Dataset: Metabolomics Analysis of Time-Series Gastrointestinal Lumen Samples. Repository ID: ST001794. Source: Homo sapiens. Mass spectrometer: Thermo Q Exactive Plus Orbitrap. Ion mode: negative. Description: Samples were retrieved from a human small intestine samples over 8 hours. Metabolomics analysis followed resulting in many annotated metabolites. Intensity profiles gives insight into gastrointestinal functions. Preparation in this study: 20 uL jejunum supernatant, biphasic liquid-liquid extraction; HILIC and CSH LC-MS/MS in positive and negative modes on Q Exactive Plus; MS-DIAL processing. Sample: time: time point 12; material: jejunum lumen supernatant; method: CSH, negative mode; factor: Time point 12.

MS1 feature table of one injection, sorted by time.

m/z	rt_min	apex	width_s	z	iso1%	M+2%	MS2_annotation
141.0152	0.05	3.6e6	3	-	-	-
154.9455	0.06	2.3e6	4	-	-	-
154.9455	0.13	2.1e6	4	-	-	-
141.0152	0.21	3.8e6	3	-	-	-
212.1295	0.21	1.2e6	7	1	11	-
154.9456	0.25	2.3e6	5	-	-	-
154.9456	0.33	2.2e6	3	-	-	-
415.0320	0.36	6.0e7	2	1	19	3
353.0861	0.36	9.7e6	2	1	17	-	C16H17O9-
230.0113	0.36	4.6e6	1	-	-	-
179.0333	0.36	3.5e6	2	-	-	-
367.1015	0.36	2.2e6	1	-	-	-
191.0543	0.36	1.7e6	2	-	-	-
246.0063	0.36	1.3e6	1	-	-	-
511.2998	0.38	4.4e6	2	1	34	8
484.2811	0.38	2.9e6	2	1	25	30
273.0061	0.38	1.9e6	2	-	-	-
188.9845	0.38	1.8e6	2	-	-	-
448.3044	0.38	1.8e8	2	1	29	5
464.2990	0.38	1.2e8	2	1	28	5
498.2869	0.38	1.0e8	2	1	29	-
514.2815	0.38	5.0e7	2	1	30	3
423.0007	0.38	8.1e6	2	1	18	-	C17H11O11S-
446.2889	0.38	5.1e6	2	1	25	-
352.0842	0.38	3.8e6	2	-	-	-	C16H18NO6S-
913.6123	0.38	3.6e6	2	1	55	20
963.5944	0.38	3.5e6	2	1	52	-
897.6172	0.38	2.8e6	2	1	67	20
378.0996	0.38	2.5e6	2	1	16	-
929.6069	0.38	2.2e6	2	1	53	18
496.2715	0.38	1.9e6	2	-	-	-
568.2920	0.38	1.6e6	2	1	30	-
556.3286	0.38	1.5e6	2	1	34	-
116.0746	0.38	1.4e6	2	-	-	-
947.5993	0.39	1.6e6	2	-	-	-
391.2865	0.40	6.0e6	2	1	26	-
341.1070	0.40	2.3e6	2	-	-	-
212.1313	0.40	1.3e6	11	-	-	-
401.1279	0.40	1.2e6	2	-	-	-
130.0855	0.41	2.0e6	1	-	-	-
215.0312	0.41	2.0e6	2	-	-	-
377.0837	0.41	1.2e6	2	-	-	-
335.0755	0.42	2.3e7	2	1	18	2
217.0014	0.42	5.0e6	2	-	-	-
165.0400	0.42	1.8e6	1	-	-	-
233.0652	0.42	1.4e6	2	-	-	-
141.0151	0.42	3.2e7	5	1	5	-
150.0542	0.42	5.4e6	3	1	6	-
171.1009	0.42	4.1e6	2	1	10	-
179.0556	0.42	2.7e6	2	-	-	-
223.0184	0.42	1.5e6	3	-	-	-
126.9994	0.42	1.2e6	3	-	-	-
464.2990	0.44	8.5e7	2	1	28	5
514.2815	0.44	3.8e7	2	1	31	5
446.2890	0.44	3.8e6	2	1	31	-
546.3022	0.44	2.2e6	2	-	-	-
205.0425	0.44	2.1e6	3	-	-	-
496.2712	0.44	1.5e6	2	1	41	-
913.6124	0.45	3.5e6	2	1	57	24
221.1167	0.45	3.2e6	3	1	19	-
423.0006	0.45	1.5e6	3	-	-	-	C17H11O11S-
530.3070	0.45	7.6e6	3	1	30	8
580.2897	0.45	1.7e6	3	1	33	-
484.2809	0.45	1.6e6	2	-	-	-
963.5944	0.45	1.3e6	2	1	77	-
212.0151	0.45	1.2e6	7	-	-	-
448.3044	0.46	5.0e8	3	1	29	5
498.2869	0.46	2.1e8	3	1	31	3
897.6173	0.46	3.0e7	2	1	60	17
947.5993	0.46	9.0e6	2	1	59	21
124.5715	0.46	2.2e6	3	-	-	-
511.2998	0.46	1.9e6	2	-	-	-
512.3024	0.46	1.4e6	3	1	33	-
212.1281	0.46	1.2e6	8	-	-	-
465.3194	0.47	2.1e6	3	1	40	-
919.5984	0.47	1.3e6	3	-	-	-
920.6026	0.47	1.2e6	2	-	-	-
556.3284	0.47	3.5e7	2	1	33	5
506.3456	0.47	2.7e6	2	1	30	-
554.3127	0.47	1.8e6	3	1	45	-
509.3093	0.47	1.5e6	2	1	26	-
193.0489	0.48	1.6e6	3	-	-	-
293.1743	0.48	1.4e6	2	-	-	-
315.1352	0.48	1.2e6	1	-	-	-
335.0756	0.50	5.3e6	5	1	19	-
551.3022	0.51	4.3e6	2	1	32	-
158.0593	0.51	2.7e6	2	1	11	-
407.2784	0.51	2.3e6	2	-	-	-
515.3020	0.51	1.6e7	2	1	31	5
313.1178	0.51	3.0e6	3	1	20	-
343.0441	0.51	1.6e6	3	1	16	-	C17H11O8-
482.2921	0.52	4.7e7	2	1	29	4
432.3096	0.52	8.2e6	2	1	29	-
538.3180	0.53	1.4e6	2	1	33	-
143.1059	0.53	1.2e6	3	1	10	-
339.2635	0.55	1.1e7	2	1	19	3
540.3340	0.55	2.9e6	2	1	32	-
494.2922	0.55	1.6e6	1	1	32	-
143.0484	0.56	2.1e6	2	1	13	-
535.3072	0.57	1.2e7	2	1	32	-
157.1216	0.57	2.1e6	2	1	11	-
154.9456	0.57	1.7e6	4	-	-	-
169.1217	0.57	1.2e6	3	1	11	-
277.1794	0.59	8.3e6	2	1	19	-
265.1466	0.60	4.7e6	2	1	12	-
297.1514	0.62	1.0e7	3	1	17	5
499.3076	0.63	5.6e6	3	1	31	6
212.0154	0.63	1.2e6	9	-	-	-
323.2211	0.64	1.2e6	4	1	24	-
171.1373	0.66	2.1e6	2	1	11	-
313.1795	0.66	1.6e6	2	1	19	-
232.9232	0.66	1.3e6	13	-	-	-
551.3024	0.67	1.8e6	1	1	33	-
154.9456	0.67	2.4e6	6	-	-	-
481.2970	0.67	1.8e6	2	1	27	-
431.2184	0.67	1.5e6	2	1	24	-
395.2418	0.67	1.4e6	2	1	21	-
339.2158	0.69	2.5e6	2	1	20	-
208.9332	0.69	1.2e6	11	-	-	-
141.0151	0.70	4.2e6	2	-	-	-
311.1671	0.72	2.8e7	3	1	18	4
212.0826	0.72	2.0e6	5	-	-	-
141.0153	0.73	3.9e6	3	-	-	-
295.2263	0.74	2.5e6	3	1	20	-
535.3075	0.74	1.8e6	2	1	27	-
325.1825	0.75	3.6e7	2	1	20	4
600.3282	0.75	6.4e6	1	1	32	-
293.2108	0.75	5.9e6	2	1	20	-
293.1778	0.75	4.0e6	2	-	-	-
269.2109	0.75	2.5e6	1	1	16	-	C16H29O3-
317.2105	0.75	2.0e6	2	1	23	-
521.3281	0.75	1.5e6	2	1	32	-
185.1531	0.75	1.5e6	2	-	-	-
507.2703	0.75	1.4e6	2	-	-	-
197.1531	0.75	1.4e6	2	-	-	-
576.3280	0.76	5.7e6	2	1	30	-
297.2419	0.76	4.9e6	2	-	-	-
526.3123	0.76	4.2e6	2	-	-	-
339.1981	0.76	1.9e6	2	-	-	-
154.9456	0.84	2.5e6	8	-	-	-
208.9332	0.86	1.3e6	15	-	-	-
325.1826	0.89	4.1e6	5	1	18	5
576.3281	0.89	1.2e6	5	1	36	5
154.9456	0.91	2.6e6	3	-	-	-
212.0149	0.92	1.2e6	2	-	-	-
526.3126	0.93	1.5e6	4	1	24	5
295.2263	0.94	1.4e6	6	1	19	-
199.1688	0.97	1.9e6	6	1	14	-
154.9456	0.97	2.7e6	3	-	-	-
212.1303	1.02	1.3e6	29	1	11	-
552.3282	1.03	6.7e6	5	1	28	5
626.3438	1.03	3.8e6	5	1	35	8
212.0642	1.05	2.3e6	8	-	-	-
212.1276	1.05	1.2e6	3	1	12	-
602.3439	1.06	1.2e7	4	1	35	7
564.3281	1.06	1.9e6	5	1	38	8	LPC 18:2, C26H50NO7P [M+HCOO]-
578.3438	1.07	2.3e7	5	1	32	7
212.0178	1.07	1.3e6	5	-	-	-
141.0151	1.08	3.3e6	3	-	-	-
212.1311	1.10	1.3e6	3	-	-	-
225.1845	1.12	1.3e6	5	1	17	-
540.3282	1.14	2.6e6	4	1	22	4
212.0826	1.17	2.1e6	6	-	-	-
172.9562	1.20	4.3e6	18	-	-	-	C7H3Cl2O-
141.0151	1.20	3.5e6	3	-	-	-
154.9456	1.20	2.7e6	4	-	-	-
217.0015	1.23	1.7e6	125	-	-	-
604.3597	1.25	4.0e6	4	1	34	7
464.2760	1.27	6.1e6	4	1	25	4	LPE 17:1, C22H44NO7P [M-H]-
554.3438	1.28	1.0e7	3	1	30	6
212.0826	1.29	2.2e6	3	-	-	-
154.9456	1.31	2.7e6	4	-	-	-
212.1319	1.32	1.3e6	9	-	-	-
208.9332	1.33	1.1e6	12	-	-	-
604.3594	1.36	1.6e6	4	1	27	9
489.2753	1.37	2.7e6	6	1	36	6
383.2184	1.37	1.6e6	3	1	27	-
301.2157	1.38	1.6e8	4	1	22	3	C20H29O2-
299.2002	1.38	1.4e7	3	1	23	7
397.2032	1.38	1.5e6	4	1	23	107
212.0151	1.39	1.3e6	2	-	-	-
796.5467	1.39	1.2e6	3	1	40	-
212.1278	1.39	1.1e6	4	-	-	-
239.2002	1.40	2.2e6	4	1	23	-
554.3436	1.41	2.9e8	3	1	29	6
540.3283	1.41	1.8e7	4	1	29	5
1049.6749	1.41	9.2e6	3	1	63	16
480.3072	1.41	7.5e6	3	1	25	4
138.5857	1.41	3.1e6	4	-	-	-
138.5892	1.41	1.6e6	3	-	-	-
554.1115	1.41	1.2e6	3	1	30	-
537.3286	1.42	2.3e6	4	1	28	-
452.2761	1.43	8.1e6	4	1	22	4	LPE 16:0, C21H44NO7P [M-H]-
580.3594	1.44	1.5e7	4	1	32	7
566.3438	1.45	1.2e6	4	1	28	-	LPC 18:1, C26H52NO7P [M+HCOO]-
277.2158	1.46	1.8e8	4	1	20	2	C18H29O2-
478.2914	1.46	1.4e6	2	1	29	-	LPE 18:1, C23H46NO7P [M-H]-
471.3303	1.46	1.2e6	3	1	25	-
373.2033	1.47	3.1e6	3	1	24	61
359.2187	1.48	2.1e6	5	1	22	-
